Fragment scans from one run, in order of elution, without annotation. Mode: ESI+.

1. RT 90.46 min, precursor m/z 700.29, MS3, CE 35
656.129 <5>, 655.177 <16>, 611.759 <8>, 596.243 <45>, 595.199 <100>, 594.030 <4>,
593.423 <7>, 577.306 <3>, 567.489 <7>, 552.395 <2>, 551.489 <10>, 549.353 <8>,
524.092 <4>, 505.498 <3>, 491.198 <7>, 489.349 <3>, 464.524 <8>, 463.287 <3>,
445.385 <2>, 417.115 <14>, 401.499 <3>, 374.113 <15>, 373.213 <18>, 329.218 <9>,
326.983 <4>, 313.416 <7>, 309.160 <2>, 295.408 <9>, 280.805 <3>, 267.293 <6>,
256.090 <5>, 251.110 <5>, 225.249 <8>, 209.283 <4>

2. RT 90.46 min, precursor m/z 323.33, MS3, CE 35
305.254 <100>, 303.248 <5>, 295.297 <16>, 287.321 <9>, 281.051 <3>, 279.264 <2>,
277.278 <6>, 269.190 <2>, 265.365 <11>, 263.322 <6>, 259.373 <3>, 255.228 <5>,
247.258 <18>, 245.174 <12>, 229.096 <6>, 223.021 <4>, 217.214 <5>, 211.104 <3>,
205.245 <6>, 197.197 <10>, 183.066 <36>, 179.267 <6>, 177.050 <3>, 169.036 <38>,
166.908 <2>, 164.883 <2>, 161.179 <3>, 150.988 <3>, 147.144 <5>, 140.984 <6>,
131.065 <4>, 118.922 <3>, 93.055 <2>

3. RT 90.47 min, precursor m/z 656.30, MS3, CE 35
612.077 <9>, 552.257 <100>, 550.442 <62>, 508.487 <18>, 447.958 <7>, 405.971 <12>,
295.937 <29>, 252.755 <22>, 250.270 <25>, 247.090 <9>, 241.631 <18>, 226.152 <12>

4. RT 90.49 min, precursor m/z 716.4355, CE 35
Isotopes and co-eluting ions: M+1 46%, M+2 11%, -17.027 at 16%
699.302 <100>, 655.285 <3>, 611.158 <3>, 595.197 <14>, 593.014 <4>, 417.104 <3>,
373.260 <5>, 265.206 <3>

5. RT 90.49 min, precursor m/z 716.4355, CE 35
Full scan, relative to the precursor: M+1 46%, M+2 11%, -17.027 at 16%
700.267 <45>, 699.252 <100>, 611.412 <3>, 596.325 <5>, 595.148 <13>, 549.158 <2>,
374.171 <2>, 373.050 <3>

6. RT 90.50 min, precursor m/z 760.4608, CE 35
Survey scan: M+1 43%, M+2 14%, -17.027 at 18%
743.271 <100>, 699.001 <3>, 655.426 <3>, 639.347 <13>, 595.326 <2>, 551.269 <2>,
507.257 <2>, 417.117 <3>, 375.111 <4>, 373.135 <6>

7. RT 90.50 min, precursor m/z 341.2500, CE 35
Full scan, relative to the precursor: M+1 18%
323.304 <100>, 305.197 <4>, 299.315 <2>, 205.054 <2>, 186.964 <2>, 142.962 <3>

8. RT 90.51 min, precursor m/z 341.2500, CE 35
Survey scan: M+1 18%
325.362 <100>, 324.727 <15>, 307.376 <4>, 301.312 <4>, 293.242 <2>, 247.273 <4>,
122.937 <3>

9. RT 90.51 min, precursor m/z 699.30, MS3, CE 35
681.157 <3>, 678.619 <2>, 655.247 <11>, 611.315 <9>, 595.276 <100>, 551.393 <13>,
532.622 <4>, 507.182 <15>, 489.439 <8>, 445.302 <9>, 427.391 <7>, 417.225 <6>,
403.259 <4>, 401.392 <3>, 400.775 <5>, 375.398 <6>, 373.357 <18>, 355.633 <7>,
341.524 <4>, 328.987 <4>, 314.853 <3>, 312.778 <3>, 309.386 <2>, 299.444 <10>,
295.288 <3>, 269.014 <3>, 264.956 <2>, 260.063 <5>, 251.235 <10>, 225.224 <4>,
223.321 <8>, 221.395 <4>

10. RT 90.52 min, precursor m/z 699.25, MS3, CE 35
655.216 <5>, 624.564 <21>, 611.295 <17>, 595.202 <100>, 592.827 <27>, 549.416 <4>,
507.238 <21>, 463.455 <7>, 445.132 <10>, 431.112 <8>, 403.162 <5>, 401.009 <10>,
397.412 <12>, 375.269 <8>, 373.416 <21>, 358.868 <9>, 357.412 <5>, 329.459 <3>,
313.303 <5>, 297.200 <6>, 295.235 <12>, 269.137 <2>, 265.198 <3>, 251.220 <6>,
225.018 <6>

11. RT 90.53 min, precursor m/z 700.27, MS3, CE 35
681.273 <2>, 679.712 <4>, 655.613 <27>, 611.177 <11>, 596.464 <24>, 595.351 <100>,
567.146 <16>, 551.406 <2>, 548.905 <3>, 523.413 <6>, 507.363 <27>, 492.426 <4>,
491.273 <8>, 489.107 <8>, 463.156 <12>, 461.438 <4>, 445.225 <4>, 427.289 <7>,
419.453 <6>, 418.179 <3>, 417.493 <12>, 401.294 <6>, 383.191 <3>, 374.321 <9>,
373.337 <43>, 367.232 <4>, 353.273 <14>, 327.347 <3>, 313.057 <3>, 311.358 <3>,
295.432 <16>, 261.051 <12>, 251.108 <8>, 225.377 <7>, 210.046 <3>

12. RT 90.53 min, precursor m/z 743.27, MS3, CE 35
295.352 <29>, 250.169 <100>

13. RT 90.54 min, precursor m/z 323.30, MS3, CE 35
305.291 <100>, 295.329 <29>, 287.434 <15>, 286.731 <8>, 277.075 <2>, 265.225 <7>,
259.147 <3>, 247.145 <39>, 245.203 <17>, 241.247 <11>, 227.062 <3>, 221.149 <2>,
215.182 <3>, 211.027 <6>, 205.360 <7>, 197.009 <12>, 193.129 <5>, 188.917 <3>,
183.087 <62>, 169.024 <55>, 167.182 <10>, 165.008 <6>, 159.047 <2>, 157.080 <17>,
154.978 <7>, 151.133 <11>, 149.106 <3>, 147.230 <4>, 135.058 <3>, 133.216 <5>,
130.965 <7>, 129.083 <4>, 121.091 <6>, 107.104 <2>, 105.200 <5>, 91.005 <5>

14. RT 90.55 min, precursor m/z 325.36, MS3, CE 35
309.551 <5>, 307.300 <100>, 298.386 <4>, 297.335 <5>, 283.250 <4>, 279.291 <3>,
269.194 <4>, 249.082 <4>, 247.211 <42>, 245.184 <6>, 243.219 <5>, 231.099 <2>,
221.096 <4>, 201.099 <2>, 198.775 <2>, 185.196 <8>, 171.070 <22>, 169.172 <5>,
156.864 <8>, 149.136 <4>, 143.156 <4>, 123.121 <5>, 116.857 <7>, 114.761 <4>,
106.982 <2>

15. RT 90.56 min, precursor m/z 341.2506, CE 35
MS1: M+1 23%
323.333 <100>, 305.176 <5>, 295.265 <2>, 247.178 <3>, 187.002 <4>, 182.994 <2>,
173.025 <3>, 143.065 <3>

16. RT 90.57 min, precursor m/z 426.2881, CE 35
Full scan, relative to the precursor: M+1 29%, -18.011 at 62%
409.320 <23>, 408.363 <100>, 407.689 <48>, 403.104 <4>, 394.941 <18>, 391.180 <2>,
352.314 <20>, 340.127 <9>, 280.950 <19>, 269.816 <9>, 263.130 <7>, 254.746 <10>,
245.218 <11>, 230.042 <13>, 228.095 <6>, 215.077 <7>, 182.101 <5>, 175.205 <34>

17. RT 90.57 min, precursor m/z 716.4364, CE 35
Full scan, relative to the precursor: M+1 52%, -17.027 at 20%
700.242 <69>, 699.243 <100>, 656.350 <2>, 655.577 <2>, 596.198 <9>, 595.177 <15>,
594.384 <5>, 577.360 <3>, 490.224 <2>, 464.448 <4>, 461.817 <4>, 404.694 <2>,
401.009 <2>, 400.384 <2>, 373.297 <5>, 313.046 <5>, 269.026 <3>

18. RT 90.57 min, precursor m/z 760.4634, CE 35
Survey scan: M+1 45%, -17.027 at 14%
743.330 <100>, 699.243 <3>, 675.243 <4>, 639.311 <13>, 636.901 <3>, 567.218 <2>,
463.354 <2>, 373.264 <5>

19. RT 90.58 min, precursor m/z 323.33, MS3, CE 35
307.167 <5>, 305.194 <100>, 303.523 <4>, 295.343 <18>, 287.335 <15>, 277.485 <4>,
258.801 <2>, 255.157 <3>, 251.465 <6>, 247.602 <9>, 245.210 <10>, 242.828 <9>,
217.180 <2>, 211.184 <8>, 207.291 <4>, 205.198 <10>, 203.144 <2>, 197.171 <23>,
191.528 <5>, 183.119 <43>, 181.128 <7>, 171.220 <5>, 168.982 <46>, 167.091 <18>,
156.973 <7>, 154.959 <10>, 151.163 <10>, 146.914 <4>, 137.135 <6>, 131.164 <4>,
120.895 <7>, 118.841 <9>, 117.033 <5>, 106.659 <8>, 105.088 <2>, 94.967 <9>

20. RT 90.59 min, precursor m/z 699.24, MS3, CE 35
681.272 <17>, 615.814 <3>, 595.322 <100>, 593.671 <5>, 592.812 <6>, 590.612 <4>,
577.233 <10>, 551.388 <8>, 549.594 <13>, 491.248 <18>, 417.263 <23>, 403.343 <3>,
373.297 <26>, 357.254 <9>, 353.122 <9>, 337.252 <7>, 313.199 <3>, 297.382 <4>,
295.018 <5>, 277.368 <8>, 265.180 <6>, 225.233 <12>, 223.134 <6>, 207.258 <4>,
205.830 <5>

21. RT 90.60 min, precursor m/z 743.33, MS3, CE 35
725.173 <17>, 639.364 <58>, 637.123 <21>, 595.231 <100>, 567.200 <22>, 551.324 <18>,
523.644 <56>, 522.915 <32>, 464.692 <9>, 463.125 <32>, 417.319 <47>, 328.742 <9>,
326.777 <23>, 269.195 <28>, 251.244 <19>, 249.138 <45>, 225.299 <5>

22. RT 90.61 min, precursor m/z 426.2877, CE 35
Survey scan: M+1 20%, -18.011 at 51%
409.404 <11>, 408.211 <100>, 395.061 <14>, 391.387 <3>, 390.219 <2>, 385.041 <8>,
368.282 <3>, 363.386 <3>, 357.176 <9>, 355.305 <3>, 328.255 <10>, 283.010 <6>,
281.323 <3>, 266.878 <2>, 263.236 <9>, 245.310 <7>, 237.172 <8>, 135.961 <3>

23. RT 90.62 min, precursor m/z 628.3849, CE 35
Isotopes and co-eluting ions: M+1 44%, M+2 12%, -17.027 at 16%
611.186 <100>, 507.310 <13>, 417.050 <3>, 309.097 <2>

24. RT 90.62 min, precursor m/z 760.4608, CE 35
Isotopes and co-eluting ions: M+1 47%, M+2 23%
743.369 <100>, 639.460 <16>, 595.119 <2>, 548.502 <3>, 515.201 <3>, 503.159 <2>,
447.520 <3>, 417.420 <2>, 415.475 <4>, 373.383 <7>, 329.384 <2>, 313.249 <2>

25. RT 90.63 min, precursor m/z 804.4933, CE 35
787.208 <100>, 699.049 <6>, 683.536 <9>, 642.250 <3>, 490.940 <5>, 473.448 <3>,
398.976 <5>, 375.246 <8>, 373.127 <7>

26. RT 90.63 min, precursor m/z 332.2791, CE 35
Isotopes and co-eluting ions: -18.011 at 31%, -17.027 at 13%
323.690 <23>, 315.174 <52>, 305.267 <7>, 300.867 <7>, 279.234 <100>, 271.955 <7>,
255.924 <11>, 252.299 <26>, 244.876 <6>, 243.091 <13>, 240.138 <5>, 239.177 <16>,
227.221 <14>, 224.221 <18>, 187.053 <5>, 166.925 <16>, 155.036 <13>, 144.089 <6>,
120.022 <18>

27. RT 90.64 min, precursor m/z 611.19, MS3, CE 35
593.226 <4>, 567.203 <6>, 507.147 <100>, 463.182 <17>, 419.528 <6>, 416.872 <19>,
415.390 <2>, 403.235 <17>, 375.363 <5>, 373.268 <22>, 359.216 <6>, 355.215 <4>,
315.180 <10>, 313.359 <8>, 311.601 <2>, 309.344 <3>, 297.232 <3>, 295.239 <5>,
279.139 <2>, 275.039 <2>, 269.432 <4>, 251.301 <11>, 225.868 <4>, 225.155 <8>,
223.493 <10>, 221.059 <8>

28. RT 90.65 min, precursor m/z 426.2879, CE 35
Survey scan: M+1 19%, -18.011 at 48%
417.812 <5>, 411.007 <11>, 409.313 <30>, 408.229 <100>, 406.974 <3>, 406.112 <2>,
399.365 <3>, 395.397 <16>, 388.052 <5>, 374.679 <4>, 367.264 <13>, 365.323 <9>,
360.086 <5>, 339.108 <11>, 336.093 <7>, 327.398 <2>, 313.971 <5>, 298.977 <4>,
295.232 <2>, 286.248 <7>, 282.719 <11>, 267.011 <2>, 209.266 <11>, 199.008 <2>,
197.248 <7>, 180.778 <2>, 134.996 <2>

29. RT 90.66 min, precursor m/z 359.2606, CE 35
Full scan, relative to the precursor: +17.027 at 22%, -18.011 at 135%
341.294 <100>, 340.656 <9>, 265.299 <10>, 251.286 <33>, 247.180 <5>, 232.972 <2>,
135.030 <3>

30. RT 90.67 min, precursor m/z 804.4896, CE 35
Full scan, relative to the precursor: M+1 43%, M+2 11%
787.255 <100>, 743.522 <3>, 706.813 <2>, 683.222 <13>, 680.791 <2>, 655.251 <3>,
593.245 <4>, 567.477 <3>, 485.177 <2>, 459.325 <3>, 445.353 <2>, 416.957 <3>,
373.067 <4>, 353.091 <3>, 313.125 <4>, 249.239 <3>

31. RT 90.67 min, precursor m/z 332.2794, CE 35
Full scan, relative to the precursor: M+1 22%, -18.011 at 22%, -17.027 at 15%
315.062 <100>, 313.764 <34>, 301.324 <35>, 296.954 <23>, 282.936 <5>, 242.939 <6>,
224.844 <8>, 195.933 <9>, 183.089 <5>, 154.871 <5>, 141.104 <13>

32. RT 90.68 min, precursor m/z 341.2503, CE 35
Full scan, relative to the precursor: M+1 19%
325.270 <100>, 315.112 <6>, 307.031 <4>, 283.115 <4>, 175.096 <7>, 170.143 <3>,
137.181 <3>, 125.132 <4>

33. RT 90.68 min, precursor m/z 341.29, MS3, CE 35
335.365 <2>, 324.062 <6>, 323.201 <36>, 290.262 <5>, 285.171 <10>, 259.224 <6>,
255.224 <7>, 251.438 <100>, 247.375 <52>, 244.209 <6>, 235.312 <10>, 233.236 <88>,
231.000 <3>, 215.187 <4>, 201.030 <19>, 191.088 <4>, 189.028 <7>, 187.189 <15>,
175.122 <20>, 173.037 <33>, 169.320 <11>, 165.041 <8>, 162.928 <17>, 161.124 <7>,
158.890 <23>, 149.125 <16>, 143.130 <3>, 134.894 <12>, 132.899 <6>, 131.106 <5>,
121.055 <20>, 118.784 <6>, 106.990 <3>, 81.315 <4>

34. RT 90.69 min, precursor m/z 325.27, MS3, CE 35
307.338 <100>, 249.486 <2>, 247.234 <45>, 225.389 <7>, 209.223 <14>, 207.169 <5>,
184.997 <8>, 183.051 <3>, 171.026 <4>, 168.893 <7>, 157.043 <15>, 151.939 <4>,
143.191 <5>, 130.878 <2>, 116.926 <7>, 106.954 <4>

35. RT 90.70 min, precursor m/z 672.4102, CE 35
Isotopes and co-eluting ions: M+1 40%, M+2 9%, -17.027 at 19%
655.225 <100>, 611.119 <2>, 551.299 <11>, 373.237 <3>

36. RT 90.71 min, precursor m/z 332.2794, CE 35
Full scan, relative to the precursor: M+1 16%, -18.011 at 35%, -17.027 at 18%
329.151 <5>, 323.367 <79>, 315.228 <81>, 309.014 <13>, 308.159 <64>, 303.136 <14>,
300.954 <34>, 296.953 <32>, 291.037 <8>, 287.791 <7>, 283.046 <10>, 279.231 <100>,
268.307 <24>, 265.264 <9>, 261.171 <7>, 255.270 <14>, 243.102 <3>, 239.108 <5>,
238.300 <10>, 225.220 <36>, 224.171 <22>, 213.097 <14>, 211.135 <21>, 203.191 <9>,
199.249 <8>, 195.076 <9>, 175.028 <9>, 174.017 <10>, 163.079 <6>, 151.176 <17>,
127.114 <9>, 98.893 <9>

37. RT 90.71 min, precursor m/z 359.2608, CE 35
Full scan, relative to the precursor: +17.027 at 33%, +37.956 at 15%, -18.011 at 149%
349.701 <7>, 341.290 <100>, 315.109 <5>, 265.300 <19>, 135.042 <10>

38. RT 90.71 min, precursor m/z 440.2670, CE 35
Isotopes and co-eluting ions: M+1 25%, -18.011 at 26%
431.855 <17>, 430.790 <33>, 423.153 <12>, 422.357 <100>, 405.214 <4>, 404.444 <4>,
391.070 <4>, 387.262 <10>, 379.851 <7>, 373.444 <4>, 372.837 <8>, 365.886 <4>,
357.415 <9>, 353.121 <7>, 351.221 <21>, 330.962 <3>, 328.132 <10>, 284.155 <4>,
281.194 <7>, 267.168 <3>, 265.121 <6>, 261.323 <6>, 253.282 <3>, 225.091 <8>,
219.142 <14>, 203.203 <7>, 201.238 <10>, 194.207 <3>, 191.080 <4>, 173.171 <4>,
171.201 <8>, 166.953 <3>, 157.178 <5>, 149.190 <7>, 144.991 <10>, 133.143 <4>

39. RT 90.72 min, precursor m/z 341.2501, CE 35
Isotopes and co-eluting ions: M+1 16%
325.255 <100>, 312.129 <4>, 307.298 <4>, 249.207 <3>, 175.070 <2>

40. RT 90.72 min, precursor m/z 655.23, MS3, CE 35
611.145 <5>, 593.085 <3>, 569.899 <2>, 567.243 <7>, 551.315 <100>, 523.377 <5>,
507.429 <8>, 498.670 <3>, 463.442 <9>, 446.976 <4>, 445.216 <6>, 419.032 <2>,
416.932 <3>, 383.279 <3>, 375.018 <4>, 373.246 <33>, 355.267 <10>, 340.973 <3>,
329.158 <3>, 313.297 <8>, 309.539 <2>, 269.127 <4>, 267.240 <6>, 249.350 <3>,
223.170 <4>

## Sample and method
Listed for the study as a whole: food metagenome, blank sample
Acquired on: LTQ-FT (Thermo Fisher Scientific)
This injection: organism: food metagenome; food: Yogurt
Project: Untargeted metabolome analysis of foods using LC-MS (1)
